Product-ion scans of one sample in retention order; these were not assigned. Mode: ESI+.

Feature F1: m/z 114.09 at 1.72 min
|Product m/z|norm. int. (%)|
|-----|-----|
|67.9223|4|
|68.8885|12|
|78.9174|45|
|83.9815|8|
|84.9047|4|
|85.8833|12|
|87.0073|6|
|95.9585|100|
|96.9576|30|

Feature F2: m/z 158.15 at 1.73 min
|Product m/z|norm. int. (%)|
|-----|-----|
|97.9095|10|
|101.9364|100|
|107.0216|11|
|111.8936|21|
|115.9683|18|
|116.9345|26|
|126.0128|17|
|129.9782|10|
|139.9934|66|
|140.8640|11|

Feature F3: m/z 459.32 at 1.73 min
|Product m/z|norm. int. (%)|
|-----|-----|
|359.2459|9|
|397.2018|13|
|415.4294|9|
|416.1771|9|
|423.1331|13|
|440.3162|14|
|441.0604|100|
|442.2313|54|
|450.1803|18|
|450.7838|24|

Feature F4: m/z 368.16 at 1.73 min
|Product m/z|norm. int. (%)|
|-----|-----|
|203.9790|14|
|314.2334|4|
|321.2578|5|
|322.0320|11|
|324.2105|5|
|332.1259|27|
|349.3102|20|
|350.0258|100|
|351.0858|18|
|359.2861|5|

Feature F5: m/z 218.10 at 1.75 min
|Product m/z|norm. int. (%)|
|-----|-----|
|125.9818|13|
|138.0588|11|
|167.8949|99|
|172.0253|10|
|176.0613|17|
|176.9940|16|
|186.1339|40|
|190.0610|19|
|200.0690|100|
|201.0724|13|

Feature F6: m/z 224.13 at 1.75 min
|Product m/z|norm. int. (%)|
|-----|-----|
|121.0750|16|
|164.1207|18|
|164.9324|99|
|178.0730|19|
|180.0508|18|
|182.1503|18|
|182.8661|23|
|206.0410|100|
|207.0237|18|
|215.0550|19|

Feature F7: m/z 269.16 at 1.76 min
|Product m/z|norm. int. (%)|
|-----|-----|
|128.0622|39|
|130.0939|34|
|209.1425|7|
|210.0443|12|
|222.9816|15|
|225.0450|6|
|233.1250|12|
|241.1299|8|
|251.0627|100|
|252.0757|25|

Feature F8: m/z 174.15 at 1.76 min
|Product m/z|norm. int. (%)|
|-----|-----|
|97.9854|13|
|113.9320|9|
|115.9651|11|
|137.9843|6|
|156.0656|100|

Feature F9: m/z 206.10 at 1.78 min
|Product m/z|norm. int. (%)|
|-----|-----|
|116.1151|8|
|160.1303|10|
|161.0035|6|
|164.2151|8|
|169.8916|10|
|174.1156|6|
|178.0865|13|
|188.0174|100|
|189.0709|8|
|197.1169|8|

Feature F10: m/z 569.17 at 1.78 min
|Product m/z|norm. int. (%)|
|-----|-----|
|422.9382|20|
|506.5130|19|
|509.1440|21|
|524.1451|24|
|525.2190|26|
|550.2871|100|
|551.1484|52|
|552.0371|23|
|559.7117|20|
|560.3728|47|

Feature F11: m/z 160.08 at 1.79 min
|Product m/z|norm. int. (%)|
|-----|-----|
|88.0507|9|
|97.9840|9|
|100.0170|7|
|100.9503|5|
|102.0237|6|
|113.9694|16|
|117.9632|21|
|128.0083|9|
|132.1074|9|
|141.9497|100|

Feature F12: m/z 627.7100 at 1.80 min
|Product m/z|norm. int. (%)|
|-----|-----|
|481.2923|11|
|554.6404|14|
|565.0682|11|
|583.2225|14|
|584.2688|15|
|606.3567|18|
|609.1409|100|
|610.0625|71|
|618.8022|18|
|619.5053|12|

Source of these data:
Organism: Ircinia campana
MS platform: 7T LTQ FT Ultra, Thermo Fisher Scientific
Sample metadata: setting: near-shore hard bottom reef; material: seawater dissolved organic matter extract; treatment: exhalent seawater; method: reverse phase LC, positive ESI, FT-ICR
Project: MetaboLights MTBLS281 - GNPS Sponge exhalent seawater contains a unique chemical profile of dissolved organic matter
